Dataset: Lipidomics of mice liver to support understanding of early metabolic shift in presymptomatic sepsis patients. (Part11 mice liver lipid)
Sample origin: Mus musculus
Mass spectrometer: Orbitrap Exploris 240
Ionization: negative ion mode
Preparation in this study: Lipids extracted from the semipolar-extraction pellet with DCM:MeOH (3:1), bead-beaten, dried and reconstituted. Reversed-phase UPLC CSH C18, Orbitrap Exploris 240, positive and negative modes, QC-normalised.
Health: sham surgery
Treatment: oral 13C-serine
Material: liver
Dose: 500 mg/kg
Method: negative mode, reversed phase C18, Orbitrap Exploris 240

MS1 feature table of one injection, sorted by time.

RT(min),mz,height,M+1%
14.13,832.645,7.5e4,60
14.15,1085.128,1.4e5,93
14.15,1088.129,9.4e4,-
14.16,1205.261,9.4e4,101
14.20,1335.305,2.0e5,112
14.20,1435.308,1.4e5,105
14.20,696.597,1.0e5,-
14.20,1441.277,9.3e4,137
14.20,241.057,6.6e4,-
14.20,588.827,5.9e4,-
14.21,1410.214,2.1e5,135
14.21,1400.186,2.0e5,111
14.21,203.087,1.9e5,-
14.21,1348.326,1.8e5,82
14.21,297.047,1.5e5,-
14.21,1334.304,1.4e5,-
14.21,224.027,1.3e5,-
14.21,1057.635,1.2e5,-
14.21,225.025,1.1e5,-
14.21,1347.323,1.0e5,-
14.21,203.074,9.7e4,-
14.21,370.886,8.5e4,-
14.21,240.059,8.5e4,-
14.21,387.097,8.3e4,-
14.21,1365.295,7.6e4,106
14.21,911.654,6.2e4,-
14.22,995.664,3.3e5,60
14.22,849.661,2.1e5,58
14.22,1063.653,1.7e5,55
14.22,917.649,1.6e5,50
14.22,876.681,1.0e5,-
14.22,1131.642,1.0e5,38
14.22,985.637,9.2e4,62
14.22,1125.623,8.9e4,69
14.22,1420.237,8.3e4,124
14.22,1053.625,8.0e4,-
14.22,1462.192,7.5e4,-
14.22,201.071,7.4e4,-
14.22,1193.611,6.9e4,-
14.22,944.664,6.6e4,-
14.22,1433.321,5.9e4,122
14.23,989.647,1.1e5,62
14.23,506.862,6.0e4,-
14.24,807.487,7.6e4,-
14.24,581.526,7.4e4,-
14.24,1058.640,5.9e4,-
14.25,753.531,2.6e5,40
14.25,766.401,1.4e5,36
14.25,756.372,1.1e5,-
14.25,758.370,1.1e5,-
14.25,1250.217,8.0e4,-
14.25,675.514,7.6e4,-
14.25,752.534,6.7e4,-
14.25,801.512,5.9e4,-
14.26,684.547,9.0e4,-
14.26,1160.167,8.1e4,-
14.26,702.534,6.2e4,-
14.27,965.195,5.8e4,-
14.28,966.196,5.7e4,70
14.30,711.559,9.3e4,61
14.30,779.547,6.1e4,-
14.31,1257.287,3.4e5,117
14.31,737.573,8.8e4,44
14.31,1268.178,6.2e4,85
14.35,712.838,9.5e4,-
14.35,530.867,8.5e4,-
14.35,656.815,7.6e4,-
14.35,776.813,7.3e4,-
14.35,460.104,6.0e4,-
14.36,781.508,2.5e5,47
14.36,786.631,1.8e5,44
14.36,791.537,1.7e5,-
14.36,650.867,1.4e5,-
14.36,726.541,1.4e5,40
14.36,395.908,1.1e5,-
14.36,254.917,9.3e4,-
14.36,565.282,8.9e4,-
14.36,780.825,8.6e4,-
14.36,463.896,6.6e4,-
14.36,204.957,6.3e4,-
14.36,786.842,5.9e4,-
14.36,385.879,5.7e4,-
14.37,771.478,3.3e5,55
14.37,1330.211,3.0e5,106
14.37,201.071,2.5e5,-
14.37,718.617,2.4e5,56
14.37,728.538,1.7e5,50
14.37,666.841,9.8e4,-
14.37,227.495,9.8e4,-
14.37,492.898,9.5e4,-
14.37,731.631,9.3e4,-
14.37,691.536,8.1e4,-
14.37,462.879,7.6e4,-
14.37,1423.175,7.2e4,-
14.37,356.923,7.1e4,-
14.37,384.875,6.7e4,-
14.37,560.886,6.4e4,-
14.37,696.860,6.0e4,-
14.37,660.825,5.9e4,-
14.38,582.880,2.5e5,-
14.38,203.074,1.5e5,-
14.38,646.614,1.4e5,-
14.38,536.883,1.2e5,-
14.38,1305.200,9.9e4,107
14.38,598.854,8.7e4,-
14.38,302.899,7.0e4,-
14.38,630.810,6.5e4,-
14.38,394.892,6.2e4,-
14.38,604.871,6.2e4,-
14.39,780.581,3.3e5,57
14.39,368.889,2.0e5,-
14.39,736.565,1.4e5,65
14.39,846.659,1.3e5,67
14.39,745.464,1.1e5,-
14.39,1220.134,8.9e4,79
14.39,718.855,8.2e4,-
14.39,322.904,7.7e4,-
14.40,856.688,3.1e5,58
14.40,873.706,9.5e4,-
14.40,924.677,8.4e4,75
14.44,702.810,6.5e4,-
14.45,1464.334,3.5e5,-
14.45,1476.206,2.5e5,91
14.45,1463.333,2.4e5,-
14.45,313.079,2.2e5,26
14.45,1408.325,1.7e5,129
14.45,224.028,1.2e5,-
14.45,1484.231,1.0e5,107
14.45,297.047,9.6e4,-
14.45,225.025,8.2e4,-
14.45,327.921,7.1e4,-
14.46,1486.232,1.7e5,82
14.46,1474.205,1.2e5,136
14.46,1421.346,6.9e4,137
14.51,1363.208,5.9e4,98
14.56,694.635,2.5e5,68
14.56,1249.218,2.2e5,69
14.56,1157.167,1.8e5,100
14.56,1217.134,1.2e5,106
14.56,684.608,1.1e5,68
14.56,711.626,7.2e4,66
14.57,1247.219,1.6e5,107
14.58,1234.257,8.1e4,109
14.58,668.620,7.9e4,60
14.58,634.822,6.1e4,-
14.58,207.837,5.7e4,-
14.59,1331.306,1.9e5,118
14.59,748.402,1.3e5,37
14.59,708.826,7.3e4,-
14.59,1233.257,6.3e4,-
14.61,723.626,5.8e4,-
14.62,706.636,1.7e5,48
14.62,696.607,1.0e5,-
14.62,712.646,5.7e4,58
14.65,794.597,1.5e5,60
14.67,1486.350,3.0e5,87
14.67,1459.336,2.4e5,128
14.67,239.060,2.3e5,-
14.67,1483.344,1.9e5,86
14.67,313.078,1.3e5,29
14.67,224.028,6.7e4,-
14.68,1482.343,1.2e5,-
14.68,297.047,7.7e4,-
14.70,500.785,6.7e4,-
14.75,263.889,6.0e4,-
14.76,784.404,6.9e4,-
14.76,794.433,5.9e4,64
14.77,713.575,2.1e5,49
14.77,785.536,1.7e5,51
14.77,781.562,1.6e5,45
14.77,786.402,7.8e4,47
14.77,1398.236,6.0e4,97
14.77,712.578,6.0e4,-
14.77,730.565,5.7e4,-
14.82,1189.250,9.5e4,50
14.82,1187.251,7.3e4,94
14.83,1159.167,1.2e5,-
14.83,1405.327,1.1e5,-
14.84,1406.328,1.7e5,103
14.86,1157.167,1.0e5,105
14.88,223.028,3.4e5,-
14.88,239.060,1.1e5,-
14.88,313.078,9.1e4,-
14.88,297.047,5.8e4,-
14.90,808.612,2.2e5,55
14.90,764.594,7.0e4,59
14.91,572.852,1.3e5,-
14.91,640.839,9.6e4,-
14.92,308.917,6.7e4,-
15.00,1445.950,1.1e5,81
15.02,352.912,6.3e4,-
15.04,708.651,9.0e4,62
15.04,1495.965,6.5e4,89
15.06,223.028,2.3e5,-
15.06,313.078,7.3e4,-
15.06,1479.345,5.9e4,119
15.12,1395.933,9.5e4,92
15.16,1443.932,3.2e5,84
15.20,219.845,1.5e5,-
15.20,494.245,1.4e5,24
15.20,212.911,1.4e5,-
15.20,805.623,1.1e5,57
15.20,873.610,1.1e5,58
15.20,502.138,1.0e5,26
15.20,221.842,9.4e4,-
15.20,261.892,8.6e4,-
15.20,492.109,8.1e4,22
15.20,763.576,6.1e4,61
15.20,512.167,5.9e4,-
15.21,491.359,2.3e5,-
15.21,421.226,1.3e5,23
15.21,831.564,6.6e4,54
15.22,723.478,1.5e5,70
15.22,1485.921,6.4e4,110
15.24,223.028,2.5e5,-
15.24,239.060,8.9e4,-
15.24,313.079,6.1e4,-
15.27,1473.979,3.1e5,95
15.29,1495.963,6.7e4,110
15.40,1423.965,3.4e5,91
15.41,1445.947,1.2e5,94
15.42,223.028,1.6e5,-
15.43,724.486,9.7e4,72
15.47,1475.994,2.0e5,94
15.49,768.708,6.6e4,57
15.64,1425.980,8.5e4,95
15.66,1473.978,1.6e5,76
15.68,1478.010,8.1e4,86
15.90,712.838,6.4e4,-
16.13,666.841,6.2e4,-
16.15,514.893,2.8e5,10
16.15,226.966,2.4e5,19
16.15,582.880,2.2e5,13
16.16,446.906,2.9e5,-
16.16,436.877,1.2e5,-
16.16,878.664,6.7e4,-
16.17,504.864,1.4e5,-
16.17,640.839,9.9e4,-
16.40,362.941,2.2e5,-
16.40,344.135,6.2e4,-
16.41,572.852,1.3e5,-
16.62,599.870,5.9e4,-
16.64,216.937,5.8e4,-
16.69,844.801,6.1e4,-
16.82,498.915,7.6e4,-
16.83,877.662,1.0e5,-
16.85,492.362,7.8e4,-
16.86,919.708,1.2e5,84
16.87,650.867,1.5e5,-
16.89,667.857,5.7e4,-
16.96,708.826,9.2e4,19
17.03,589.841,5.7e4,-
17.10,352.912,8.3e4,-
17.26,506.861,6.3e4,-
17.28,227.492,1.2e5,-
17.29,786.842,7.8e4,-
17.33,776.814,7.2e4,-
17.40,566.903,7.1e4,-
17.47,634.890,5.8e4,-
18.27,265.148,6.0e4,-
18.50,291.200,6.8e4,-
18.72,313.880,7.8e4,-
18.88,286.861,6.5e4,-
19.00,288.859,5.9e4,-
19.06,231.932,2.6e5,-
19.07,449.855,6.3e4,-
19.08,230.900,9.0e4,-
19.12,312.172,6.2e4,-
19.13,393.171,1.0e5,-
19.16,223.985,7.4e4,-
19.17,326.188,7.2e4,-
19.24,679.819,5.7e4,-
19.29,206.994,8.2e4,-
19.33,425.865,7.7e4,-
19.34,277.184,8.7e4,-
19.38,357.877,8.8e4,-
19.38,490.824,5.7e4,-
19.43,560.808,6.3e4,-
19.43,517.843,6.2e4,-
19.44,323.909,1.8e5,-
19.45,228.903,1.2e5,-
19.59,407.187,7.0e4,-
19.62,447.143,5.8e4,-
19.63,296.890,2.1e5,-
19.64,299.919,1.4e5,-
19.65,558.811,6.9e4,-
19.67,857.779,7.1e4,-
19.70,325.906,8.3e4,-
19.71,255.922,1.2e5,-
19.75,261.892,7.5e4,-
19.77,326.903,9.1e4,-
19.77,653.817,7.2e4,-
19.80,535.289,6.3e4,-
19.81,561.840,5.9e4,-
19.83,432.865,1.3e5,-
19.83,298.887,1.2e5,-
19.87,585.830,8.0e4,-
19.90,329.085,8.9e4,-
19.94,664.827,6.9e4,-
19.99,366.874,9.2e4,-
20.00,419.320,5.9e4,-
20.06,789.791,6.8e4,-
20.08,721.804,8.4e4,-
20.09,622.877,6.2e4,-
20.09,529.146,6.1e4,-
20.12,458.867,8.6e4,-
20.12,201.941,6.5e4,-
20.13,638.824,1.1e5,-
20.13,584.814,8.0e4,-
20.13,461.159,6.8e4,-
20.14,308.916,2.1e5,-
20.16,597.856,6.9e4,-
20.22,665.844,5.8e4,-
20.26,342.969,5.9e4,-
20.31,841.795,5.7e4,-
20.35,364.877,1.2e5,-
20.35,626.798,6.3e4,-
20.35,271.921,6.0e4,-
20.37,762.773,6.4e4,-
20.38,240.929,2.0e5,-
20.38,720.790,7.9e4,-
20.38,257.919,5.8e4,-
20.40,747.805,6.2e4,-
20.44,394.891,1.8e5,-
20.44,326.903,1.0e5,-
20.44,384.862,7.6e4,-
20.48,502.850,9.7e4,-
20.53,847.814,6.1e4,-
20.56,379.156,9.5e4,-
20.57,527.872,1.6e5,-
20.58,788.778,7.3e4,-
20.59,368.907,6.3e4,-
20.62,857.777,6.1e4,-
20.63,459.884,1.3e5,-
20.64,315.041,5.9e4,-
20.66,243.954,8.9e4,-
20.66,679.819,6.2e4,-
20.68,315.877,6.9e4,-
20.70,694.786,6.4e4,-
20.72,611.833,8.1e4,-
20.73,393.894,6.8e4,-
20.76,663.846,1.5e5,-
20.76,543.874,6.3e4,-
20.80,391.897,1.5e5,-
20.81,469.913,2.2e5,-
20.83,401.925,2.4e5,-
20.83,595.859,1.6e5,-
20.84,867.807,8.3e4,-
20.86,202.940,6.8e4,-
20.86,447.143,6.0e4,-
20.87,485.886,6.3e4,-
20.88,731.833,1.2e5,-
20.88,493.853,9.7e4,-
20.88,774.799,8.5e4,-
20.90,435.894,2.3e5,-
20.93,394.891,1.8e5,-
20.94,376.952,7.7e4,-
20.94,512.927,5.7e4,-
20.95,568.840,1.8e5,-
20.95,204.940,9.8e4,-
20.96,367.906,3.3e5,-
20.96,503.881,2.2e5,-
20.96,570.837,1.4e5,-
20.96,639.856,1.1e5,-
20.96,461.881,6.5e4,-
20.96,529.869,5.9e4,-
20.97,537.901,2.8e5,-
20.97,265.951,2.7e5,-
20.97,580.866,2.0e5,-
20.97,772.801,1.8e5,-
20.97,741.861,1.6e5,-
20.97,500.853,1.6e5,-
20.97,704.814,1.5e5,-
20.97,571.868,1.5e5,-
20.97,799.820,1.5e5,-
20.97,376.903,1.4e5,-
20.97,706.813,1.3e5,-
20.97,842.789,7.0e4,-
20.97,629.828,6.2e4,-
20.97,528.852,6.1e4,-
20.98,605.888,2.2e5,-
20.98,648.853,2.1e5,-
20.98,636.827,2.0e5,-
20.98,444.891,1.7e5,-
20.98,840.789,1.4e5,-
20.98,526.854,1.3e5,-
20.98,908.775,1.2e5,51
20.98,800.803,1.1e5,-
20.98,475.886,9.8e4,-
20.98,379.931,9.7e4,-
20.98,976.761,9.1e4,-
20.98,652.803,8.4e4,-
20.98,935.793,8.2e4,-
20.98,354.909,6.8e4,-
20.99,850.818,3.4e5,-
20.99,918.805,2.3e5,-
20.99,716.841,2.0e5,-
20.99,507.876,1.7e5,-
20.99,203.074,1.6e5,-
20.99,1054.781,1.5e5,-
